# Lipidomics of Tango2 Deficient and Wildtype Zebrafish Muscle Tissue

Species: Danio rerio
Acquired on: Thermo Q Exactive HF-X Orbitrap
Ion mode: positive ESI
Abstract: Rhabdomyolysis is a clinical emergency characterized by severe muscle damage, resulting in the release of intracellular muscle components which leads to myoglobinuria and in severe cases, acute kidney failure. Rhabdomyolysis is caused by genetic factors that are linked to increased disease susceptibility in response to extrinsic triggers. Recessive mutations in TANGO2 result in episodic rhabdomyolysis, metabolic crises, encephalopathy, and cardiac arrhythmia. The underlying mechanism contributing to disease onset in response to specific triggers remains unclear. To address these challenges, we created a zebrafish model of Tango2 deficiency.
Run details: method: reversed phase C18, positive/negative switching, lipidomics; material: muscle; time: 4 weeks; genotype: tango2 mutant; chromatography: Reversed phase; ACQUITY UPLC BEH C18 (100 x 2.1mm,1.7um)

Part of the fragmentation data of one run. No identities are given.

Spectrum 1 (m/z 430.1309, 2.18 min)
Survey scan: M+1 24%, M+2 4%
mz,intensity
97.0112,100
430.1314,5

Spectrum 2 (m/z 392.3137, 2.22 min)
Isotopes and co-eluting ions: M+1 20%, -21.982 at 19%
mz,intensity
392.3140,100
236.1628,3
250.1775,2
337.0243,1
336.1441,1
264.1944,1

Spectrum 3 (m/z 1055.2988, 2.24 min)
mz,intensity
299.0619,100
239.0951,74
355.0700,70
73.0475,57
359.0287,53
167.0559,49
225.0431,48
300.0624,39
91.0579,36
285.0098,35
356.0720,34
149.0449,31
360.0292,26
221.0847,25
240.0961,17
344.9779,16
415.0365,13
281.0529,12

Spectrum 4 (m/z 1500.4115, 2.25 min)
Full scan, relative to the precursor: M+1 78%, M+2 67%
mz,intensity
299.0620,100
239.0952,94
225.0430,63
359.0288,62
167.0557,59
355.0697,50
285.0092,29
149.0449,26
216.0140,26
221.0850,22
300.0632,20
360.0294,18
356.0697,16
240.0960,16
415.0390,16
344.9772,13
104.1075,11
226.0434,11

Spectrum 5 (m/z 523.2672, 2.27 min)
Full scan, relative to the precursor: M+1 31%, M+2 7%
mz,intensity
523.2672,100
184.0735,6
185.0772,3
186.0778,2
149.0961,2
359.2026,2
147.0805,1
495.8343,1
211.0940,1
195.1208,1
60.9185,1
86.0969,1
60.9216,1
439.8424,1
153.0904,1
411.1912,1
341.1913,1
97.0110,1

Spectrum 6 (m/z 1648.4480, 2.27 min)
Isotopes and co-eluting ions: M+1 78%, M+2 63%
mz,intensity
239.0952,100
299.0620,96
225.0432,75
359.0291,69
167.0558,53
355.0710,50
221.0846,38
149.0451,32
285.0094,25
240.0967,19
300.0634,18
344.9764,17
217.0505,17
281.0515,16
360.0294,16
356.0714,15
415.0376,14
217.0240,13

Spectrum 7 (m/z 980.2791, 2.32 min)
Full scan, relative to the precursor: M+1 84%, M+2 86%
mz,intensity
299.0621,100
359.0292,78
239.0953,58
355.0704,48
73.0475,41
167.0558,40
225.0431,38
91.0580,31
285.0098,23
149.0449,23
415.0369,21
221.0847,21
429.0898,16
344.9777,15
215.9192,14
281.0512,12
341.0176,10
418.9964,8

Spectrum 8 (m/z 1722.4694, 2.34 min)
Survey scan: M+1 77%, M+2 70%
mz,intensity
299.0620,100
239.0953,99
225.0431,71
359.0290,60
355.0703,49
167.0557,45
221.0848,34
285.0096,31
149.0451,31
300.0626,28
360.0291,21
240.0960,17
281.0515,14
415.0355,14
344.9786,12
712.3635,12
429.0903,11
226.0439,10

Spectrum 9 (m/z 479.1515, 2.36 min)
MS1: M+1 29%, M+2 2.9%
mz,intensity
97.0112,100
479.1521,8

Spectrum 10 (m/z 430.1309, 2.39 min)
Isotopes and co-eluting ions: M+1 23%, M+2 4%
mz,intensity
97.0112,100
430.1314,7

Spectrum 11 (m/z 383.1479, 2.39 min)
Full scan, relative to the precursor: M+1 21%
mz,intensity
383.1483,100
343.1357,30
363.1421,14
119.0498,2
210.0906,1
81.0705,1
360.0285,1
327.0786,1

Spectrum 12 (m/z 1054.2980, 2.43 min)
mz,intensity
299.0621,100
355.0707,92
239.0952,77
359.0291,70
167.0558,47
73.0475,45
225.0433,45
285.0095,36
91.0580,35
149.0452,31
221.0850,29
415.0379,25
344.9759,19
429.0884,16
281.0525,16
418.9936,10
341.0210,10
704.4345,6

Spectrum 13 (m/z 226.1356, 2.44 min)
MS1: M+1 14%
mz,intensity
226.1359,100
184.0736,2
208.1249,1
151.0885,1
180.1752,1

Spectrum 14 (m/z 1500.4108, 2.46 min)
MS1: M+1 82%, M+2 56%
mz,intensity
239.0954,100
299.0622,96
225.0434,72
359.0292,64
355.0702,59
167.0557,52
221.0862,35
149.0448,29
285.0105,29
217.7073,26
300.0619,25
360.0305,21
240.0969,18
415.0404,18
356.0723,18
361.0263,14
281.0526,13
418.9966,13

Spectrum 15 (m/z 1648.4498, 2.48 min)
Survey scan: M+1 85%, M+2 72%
mz,intensity
299.0622,100
239.0953,81
225.0431,66
359.0298,55
167.0556,51
355.0699,44
221.0844,30
285.0094,28
149.0452,27
360.0277,20
300.0640,20
240.0962,15
356.0730,13
281.0533,13
217.9486,12
344.9758,10
217.9216,10
418.9951,10

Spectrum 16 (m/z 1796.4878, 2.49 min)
mz,intensity
299.0625,100
239.0951,95
225.0431,74
359.0290,63
167.0558,49
355.0704,47
149.0452,31
221.0848,27
285.0106,26
300.0641,20
356.0704,15
240.0965,15
429.0900,14
226.0440,14
281.0522,13
415.0382,12
344.9768,11
712.5517,11

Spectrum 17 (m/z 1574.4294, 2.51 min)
mz,intensity
299.0620,100
239.0955,91
225.0433,70
359.0280,67
167.0555,61
355.0705,58
149.0451,33
285.0096,31
221.0839,30
300.0625,30
360.0295,18
429.0883,17
240.0955,16
301.0595,15
356.0707,15
415.0381,14
226.0436,12
281.0518,12

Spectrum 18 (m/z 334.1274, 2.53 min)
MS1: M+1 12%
mz,intensity
294.1151,100
314.1213,76
334.1276,37
274.1094,4
95.0863,2
81.0704,2

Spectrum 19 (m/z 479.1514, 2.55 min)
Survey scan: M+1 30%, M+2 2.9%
mz,intensity
97.0112,100
479.1513,7
215.2307,4

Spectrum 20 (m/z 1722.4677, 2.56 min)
mz,intensity
299.0622,100
239.0954,92
225.0432,67
359.0292,63
355.0705,55
167.0557,53
215.4864,39
221.0845,28
149.0452,27
285.0097,26
300.0617,25
429.0871,15
356.0692,15
360.0302,15
240.0958,15
415.0363,14
281.0523,12
344.9776,11

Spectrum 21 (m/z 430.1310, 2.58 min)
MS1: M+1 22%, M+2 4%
mz,intensity
97.0112,100
430.1317,5

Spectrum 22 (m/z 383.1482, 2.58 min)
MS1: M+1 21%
mz,intensity
383.1480,100
343.1356,29
363.1418,14
327.0788,3
210.0905,1
360.0285,1
81.0705,1
95.0858,1

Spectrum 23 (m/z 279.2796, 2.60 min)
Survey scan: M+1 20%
mz,intensity
279.2797,100
219.0575,2
201.0470,2

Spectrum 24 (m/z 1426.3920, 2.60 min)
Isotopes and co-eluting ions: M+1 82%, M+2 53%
mz,intensity
239.0951,100
299.0620,99
225.0435,64
359.0290,62
167.0558,59
355.0702,58
285.0105,35
221.0847,35
149.0450,31
300.0627,25
360.0298,22
240.0955,20
356.0712,17
361.0272,17
301.0592,17
415.0356,16
357.0690,14
344.9768,14

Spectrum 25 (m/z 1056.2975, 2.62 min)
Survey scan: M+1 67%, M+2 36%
mz,intensity
299.0623,100
239.0954,83
355.0704,67
73.0475,67
359.0288,56
167.0557,55
225.0432,51
91.0580,40
300.0628,37
285.0096,37
149.0452,35
356.0710,30
357.0688,27
301.0598,25
221.0845,24
360.0277,23
361.0271,22
344.9753,19

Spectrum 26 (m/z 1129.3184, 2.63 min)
mz,intensity
299.0621,100
239.0952,98
359.0291,91
355.0707,79
225.0433,66
167.0556,54
356.0712,43
285.0100,40
91.0580,40
360.0293,36
300.0630,33
149.0452,33
221.0850,32
429.0896,23
240.0960,22
344.9765,17
430.0879,15
226.0435,13

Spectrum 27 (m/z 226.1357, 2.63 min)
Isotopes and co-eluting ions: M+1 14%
mz,intensity
226.1359,100
184.0735,1
180.1754,1
208.1249,1
151.0885,1

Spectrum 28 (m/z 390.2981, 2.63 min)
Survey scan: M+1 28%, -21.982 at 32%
mz,intensity
390.2987,100
217.7516,2
126.0228,1
370.1124,1

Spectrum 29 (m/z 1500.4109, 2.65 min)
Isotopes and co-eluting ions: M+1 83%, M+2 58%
mz,intensity
299.0623,100
239.0954,89
225.0429,59
167.0558,53
359.0290,52
355.0707,52
215.3078,45
221.0849,30
285.0096,26
300.0627,24
149.0449,22
356.0706,18
240.0970,15
360.0296,14
344.9756,13
361.0263,13
415.0376,12
281.0510,12

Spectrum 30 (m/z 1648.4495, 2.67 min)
mz,intensity
239.0951,100
299.0623,98
225.0433,76
359.0291,65
167.0558,62
355.0700,46
285.0092,35
221.0845,34
149.0452,30
300.0624,29
217.9332,26
360.0285,22
356.0716,16
240.0967,16
281.0528,15
429.0889,15
344.9778,15
226.0448,13

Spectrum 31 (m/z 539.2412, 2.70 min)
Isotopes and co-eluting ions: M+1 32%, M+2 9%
mz,intensity
539.2449,100
375.1787,10
147.0804,10
60.9182,9
111.0809,5
377.1953,5
89.0605,4
536.9792,4
157.8549,3

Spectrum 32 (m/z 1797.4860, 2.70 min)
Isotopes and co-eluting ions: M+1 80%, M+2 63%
mz,intensity
299.0621,100
239.0957,98
225.0432,85
355.0711,56
359.0293,55
215.6708,53
167.0558,50
300.0628,32
149.0452,31
221.0847,29
240.0962,28
285.0104,25
360.0298,23
356.0708,22
226.0444,20
301.0591,17
281.0519,13
344.9774,11

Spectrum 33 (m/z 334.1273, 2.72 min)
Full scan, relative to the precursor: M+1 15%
mz,intensity
294.1150,100
314.1212,76
334.1275,37
274.1083,4
95.0861,3
81.0705,3

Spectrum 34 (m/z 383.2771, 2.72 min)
mz,intensity
343.1355,100
383.2764,88
363.1418,49
327.0782,12
309.2401,10
344.1387,6
210.0907,4
99.0633,4
360.0280,3
364.1469,3
81.0699,3
323.1285,2

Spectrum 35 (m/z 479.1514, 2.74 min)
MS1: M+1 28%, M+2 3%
mz,intensity
97.0112,100
479.1513,7

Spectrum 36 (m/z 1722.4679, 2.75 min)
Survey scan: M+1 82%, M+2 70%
mz,intensity
239.0954,100
299.0620,91
225.0431,77
359.0287,65
167.0557,54
355.0702,50
221.0847,35
149.0452,34
285.0098,30
300.0623,21
356.0722,19
360.0321,16
240.0954,16
226.0428,15
344.9755,15
281.0514,14
418.9947,13
415.0373,13

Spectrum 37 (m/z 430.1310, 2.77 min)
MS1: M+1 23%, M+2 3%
mz,intensity
97.0112,100
430.1316,6

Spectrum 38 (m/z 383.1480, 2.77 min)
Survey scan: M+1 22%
mz,intensity
383.1481,100
343.1356,30
363.1417,14
309.2401,3
327.0784,2
210.0905,1
99.0630,1
81.0703,1
360.0317,1
323.1284,1

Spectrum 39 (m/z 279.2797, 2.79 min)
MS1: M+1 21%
mz,intensity
279.2797,100
219.0573,1
201.0471,1

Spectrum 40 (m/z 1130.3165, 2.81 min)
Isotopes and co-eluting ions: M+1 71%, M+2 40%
mz,intensity
299.0622,100
239.0954,94
355.0704,84
359.0287,78
167.0558,55
225.0433,54
91.0580,43
285.0099,36
149.0450,35
221.0849,34
360.0298,34
356.0717,32
300.0630,28
361.0277,25
357.0692,25
240.0959,24
301.0602,20
281.0508,16

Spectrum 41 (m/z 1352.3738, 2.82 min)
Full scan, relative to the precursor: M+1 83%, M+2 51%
mz,intensity
299.0622,100
239.0955,90
225.0432,67
359.0293,64
355.0707,62
167.0557,55
285.0100,33
360.0296,30
221.0847,27
149.0451,26
300.0633,26
240.0960,20
356.0714,20
344.9784,16
361.0257,14
429.0874,14
415.0376,13
357.0677,12

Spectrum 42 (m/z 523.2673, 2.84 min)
mz,intensity
523.2651,100
359.1844,2
289.1079,1
88.0731,1
324.9638,1

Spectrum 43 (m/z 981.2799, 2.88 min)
mz,intensity
299.0622,100
359.0291,70
239.0955,56
73.0475,55
225.0431,50
167.0558,47
91.0580,46
355.0706,45
300.0628,42
360.0296,36
149.0452,32
356.0721,24
285.0101,24
221.0855,23
240.0953,19
344.9772,18
415.0357,16
281.0512,15

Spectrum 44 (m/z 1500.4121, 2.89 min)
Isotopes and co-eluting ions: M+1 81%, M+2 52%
mz,intensity
299.0622,100
239.0953,97
225.0433,78
359.0289,68
167.0558,60
355.0710,55
285.0108,32
149.0451,31
221.0848,31
300.0627,25
240.0959,23
360.0293,21
356.0717,17
429.0913,16
344.9762,15
301.0615,14
415.0385,13
226.0446,12

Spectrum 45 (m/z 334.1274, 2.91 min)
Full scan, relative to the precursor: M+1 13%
mz,intensity
294.1151,100
314.1213,77
334.1275,36
274.1093,4

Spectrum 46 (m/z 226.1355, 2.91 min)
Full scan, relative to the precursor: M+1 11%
mz,intensity
226.1358,100
184.0735,1
208.1249,1
151.0882,1
81.0704,1
180.1753,1
184.0898,1

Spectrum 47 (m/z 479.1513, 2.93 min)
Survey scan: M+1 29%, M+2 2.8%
mz,intensity
97.0112,100
479.1521,8

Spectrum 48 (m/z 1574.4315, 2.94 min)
mz,intensity
299.0622,100
239.0951,98
225.0430,72
359.0292,58
355.0705,58
167.0555,52
285.0096,37
221.0836,32
300.0628,29
360.0285,27
149.0453,24
240.0957,20
356.0711,20
226.0435,17
281.0518,15
429.0898,15
344.9771,14
415.0371,13

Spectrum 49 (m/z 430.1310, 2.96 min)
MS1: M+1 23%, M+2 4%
mz,intensity
97.0112,100
430.1311,6

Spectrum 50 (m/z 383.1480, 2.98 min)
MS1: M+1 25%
mz,intensity
383.1483,100
343.1357,29
363.1417,13
309.2407,3
99.0634,1
210.0900,1
81.0705,1
360.0309,1
81.0527,1

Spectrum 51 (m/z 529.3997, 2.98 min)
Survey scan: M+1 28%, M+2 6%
mz,intensity
184.0737,100
86.0971,5
215.0404,5

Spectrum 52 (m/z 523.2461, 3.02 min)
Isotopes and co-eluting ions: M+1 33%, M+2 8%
mz,intensity
184.0736,100
523.2497,26
185.0773,12
86.0970,5
125.0002,2

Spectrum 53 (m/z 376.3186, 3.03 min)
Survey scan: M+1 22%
mz,intensity
376.3173,100
234.2043,6
358.3288,2
248.2192,2
356.1298,2
302.1844,1
220.1881,1
285.2217,1
293.1858,1
60.9199,1
336.1266,1
57.0705,1
277.7219,1
307.0310,1
243.2099,1
267.1794,1
201.1627,1
262.1644,1

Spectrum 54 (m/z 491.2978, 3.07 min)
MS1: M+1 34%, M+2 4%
mz,intensity
491.2983,100
343.2094,30
217.1591,11
195.1207,9
257.1361,6
133.1013,4
109.0476,4
422.8045,4
97.0476,3
125.0423,3
67.0372,2
225.1831,1
155.1046,1
336.8049,1
377.8073,1
173.1148,1
127.0583,1
135.0993,1

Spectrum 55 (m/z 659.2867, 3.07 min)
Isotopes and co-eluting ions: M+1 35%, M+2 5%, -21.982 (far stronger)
mz,intensity
659.2880,100
89.0603,1
391.1653,1
184.0737,1
252.7525,1
293.7538,1
187.2364,1

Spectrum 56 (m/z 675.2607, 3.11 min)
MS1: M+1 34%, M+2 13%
mz,intensity
216.9208,100
675.2590,70
184.0747,60
218.7958,13
55.0206,12

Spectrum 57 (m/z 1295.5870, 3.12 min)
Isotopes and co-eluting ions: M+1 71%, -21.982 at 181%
mz,intensity
659.2884,100
216.3119,2

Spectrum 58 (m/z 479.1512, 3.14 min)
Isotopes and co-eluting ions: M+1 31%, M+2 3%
mz,intensity
97.0112,100
479.1529,8

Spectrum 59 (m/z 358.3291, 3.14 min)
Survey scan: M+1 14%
mz,intensity
358.3294,100
73.0474,1

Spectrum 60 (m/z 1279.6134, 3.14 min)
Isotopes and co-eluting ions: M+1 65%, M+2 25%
mz,intensity
661.3253,100
643.3146,74
299.0616,4
1279.6227,3
660.3269,3
239.0954,3
642.3147,2
359.0288,2
225.0435,2
375.1910,2

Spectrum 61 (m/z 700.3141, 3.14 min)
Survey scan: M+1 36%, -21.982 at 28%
mz,intensity
659.2883,100
184.0743,4

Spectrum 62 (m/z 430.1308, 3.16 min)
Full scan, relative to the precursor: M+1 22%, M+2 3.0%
mz,intensity
97.0112,100
430.1308,6

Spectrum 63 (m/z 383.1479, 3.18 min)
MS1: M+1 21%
mz,intensity
383.1481,100
343.1356,30
363.1418,14
210.0903,1
81.0703,1
360.0287,1
60.9185,1

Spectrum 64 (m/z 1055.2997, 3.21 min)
mz,intensity
299.0621,100
355.0706,72
239.0953,71
73.0475,62
359.0290,51
167.0559,47
225.0431,47
356.0708,38
300.0622,36
91.0580,35
285.0099,33
149.0450,32
360.0297,27
221.0845,26
240.0960,22
344.9788,15
415.0361,13
429.0905,12

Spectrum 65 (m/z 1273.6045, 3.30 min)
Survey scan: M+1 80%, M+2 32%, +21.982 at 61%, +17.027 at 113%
mz,intensity
581.2438,100
637.3066,43
525.1812,33
393.0872,15
337.0247,13
469.1187,6
239.0470,2

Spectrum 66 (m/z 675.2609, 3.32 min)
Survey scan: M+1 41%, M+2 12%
mz,intensity
675.2608,100
184.0743,84
60.9178,54
464.6974,29
169.0961,24
60.9208,23
213.7998,22

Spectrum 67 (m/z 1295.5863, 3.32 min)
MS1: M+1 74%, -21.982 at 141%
mz,intensity
659.2886,100
660.2925,3

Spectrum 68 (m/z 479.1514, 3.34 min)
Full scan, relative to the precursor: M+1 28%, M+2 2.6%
mz,intensity
97.0112,100
479.1522,7
86.0970,2

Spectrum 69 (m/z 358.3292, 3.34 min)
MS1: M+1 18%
mz,intensity
358.3296,100

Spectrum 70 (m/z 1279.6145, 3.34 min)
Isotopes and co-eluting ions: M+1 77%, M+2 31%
mz,intensity
661.3253,100
643.3147,78
660.3246,4
1279.6106,4
299.0626,3
642.3135,3
239.0952,2

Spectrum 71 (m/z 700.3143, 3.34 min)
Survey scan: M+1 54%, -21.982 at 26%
mz,intensity
659.2883,100
184.0737,4
60.9145,3

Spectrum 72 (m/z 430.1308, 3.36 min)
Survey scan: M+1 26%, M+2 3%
mz,intensity
97.0112,100
430.1321,6
216.2088,2

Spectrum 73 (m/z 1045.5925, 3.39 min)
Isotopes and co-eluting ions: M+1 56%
mz,intensity
409.2931,100
661.3245,8
643.3147,7
335.2563,6
104.1072,2
408.2944,2

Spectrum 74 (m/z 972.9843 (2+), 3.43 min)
mz,intensity
581.2439,100
637.3066,95
638.3101,31
525.1807,28
582.2472,26
393.0862,9
526.1825,6
337.0250,5
639.3124,3
469.1187,3
583.2509,2
